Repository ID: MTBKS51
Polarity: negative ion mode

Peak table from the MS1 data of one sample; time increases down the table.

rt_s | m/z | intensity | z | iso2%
392 | 195.807 | 7.1e0 | - | -
393 | 100.930 | 1.4e1 | - | -
393 | 114.933 | 9.1e0 | - | -
393 | 157.866 | 6.1e0 | - | -
393 | 133.013 | 4.1e0 | - | -
394 | 206.970 | 1.4e1 | - | -
394 | 178.978 | 9.1e0 | - | -
394 | 262.855 | 7.1e0 | - | -
395 | 125.875 | 2.7e1 | - | -
395 | 780.322 | 1.3e1 | - | -
395 | 161.860 | 9.1e0 | - | -
395 | 127.866 | 1.4e1 | - | -
395 | 159.872 | 1.0e1 | - | -
395 | 122.894 | 5.1e0 | - | -
396 | 764.335 | 1.1e1 | - | -
396 | 117.925 | 1.1e1 | - | -
396 | 114.940 | 1.0e1 | - | -
396 | 561.326 | 1.5e1 | - | -
398 | 183.016 | 1.7e1 | - | -
398 | 134.986 | 1.1e1 | - | -
398 | 503.313 | 5.1e0 | - | -
398 | 172.832 | 1.9e1 | - | -
398 | 115.919 | 1.2e1 | - | -
399 | 160.841 | 1.4e1 | - | -
399 | 100.934 | 9.2e0 | - | -
399 | 794.330 | 8.1e0 | - | -
399 | 123.907 | 7.1e0 | - | -
400 | 445.129 | 2.0e1 | - | -
400 | 146.939 | 1.4e1 | - | -
400 | 118.997 | 5.4e0 | - | -
401 | 601.262 | 2.3e1 | - | -
401 | 341.107 | 5.1e0 | - | -
401 | 228.163 | 7.1e0 | - | -
402 | 183.011 | 1.4e1 | - | -
402 | 178.971 | 8.1e0 | - | -
402 | 134.983 | 7.1e0 | - | -
402 | 199.803 | 7.1e0 | - | -
403 | 102.948 | 2.0e1 | - | -
403 | 127.870 | 1.7e1 | - | -
403 | 162.983 | 1.4e1 | - | -
404 | 190.922 | 5.1e0 | - | -
404 | 170.830 | 2.5e1 | - | -
404 | 164.833 | 8.1e0 | - | -
405 | 123.904 | 6.1e0 | - | -
405 | 647.268 | 9.1e0 | - | -
406 | 207.833 | 6.1e0 | - | -
406 | 141.871 | 1.2e1 | - | -
406 | 161.866 | 1.1e1 | - | -
406 | 128.927 | 5.1e0 | - | -
406 | 207.827 | 5.1e0 | - | -
407 | 145.929 | 1.2e1 | - | -
407 | 534.055 | 8.4e0 | - | -
407 | 118.992 | 8.1e0 | - | -
408 | 157.864 | 7.1e0 | - | -
408 | 178.979 | 7.7e0 | - | -
409 | 172.830 | 2.1e1 | - | -
409 | 197.810 | 1.5e1 | - | -
409 | 162.837 | 1.4e1 | - | -
409 | 100.930 | 1.2e1 | - | -
409 | 146.935 | 1.0e1 | - | -
409 | 199.808 | 1.1e1 | - | -
409 | 262.852 | 8.1e0 | - | -
409 | 171.884 | 5.1e0 | - | -
409 | 229.018 | 5.1e0 | - | -
410 | 195.812 | 1.0e1 | - | -
410 | 123.900 | 9.1e0 | - | -
410 | 138.007 | 3.0e0 | - | -
411 | 168.840 | 1.8e1 | - | -
412 | 469.765 | 4.1e0 | - | -
412 | 677.135 | 5.4e0 | - | -
413 | 101.941 | 7.1e0 | - | -
413 | 145.927 | 9.1e0 | - | -
414 | 134.984 | 1.4e1 | - | -
414 | 162.984 | 6.5e0 | - | -
415 | 117.928 | 1.5e1 | - | -
415 | 134.888 | 1.0e1 | - | -
416 | 103.917 | 1.3e1 | - | -
417 | 146.941 | 1.4e1 | - | -
417 | 129.870 | 4.1e0 | - | -
418 | 127.871 | 1.8e1 | - | -
418 | 172.834 | 2.4e1 | - | -
420 | 145.932 | 1.0e1 | - | -
420 | 114.933 | 8.1e0 | - | -
421 | 134.986 | 1.2e1 | - | -
421 | 183.014 | 1.5e1 | - | -
422 | 115.920 | 2.0e1 | - | -
422 | 100.929 | 1.7e1 | - | -
422 | 195.818 | 1.6e1 | - | -
424 | 127.868 | 2.1e1 | - | -
424 | 118.993 | 1.2e1 | - | -
425 | 197.810 | 2.2e1 | - | -
425 | 162.982 | 1.2e1 | - | -
425 | 136.870 | 9.1e0 | - | -
425 | 138.863 | 5.1e0 | - | -
425 | 206.971 | 1.3e1 | - | -
426 | 102.946 | 2.0e1 | - | -
426 | 601.231 | 3.0e0 | - | -
426 | 164.833 | 6.3e0 | - | -
426 | 199.848 | 5.1e0 | - | -
427 | 218.864 | 5.1e0 | - | -
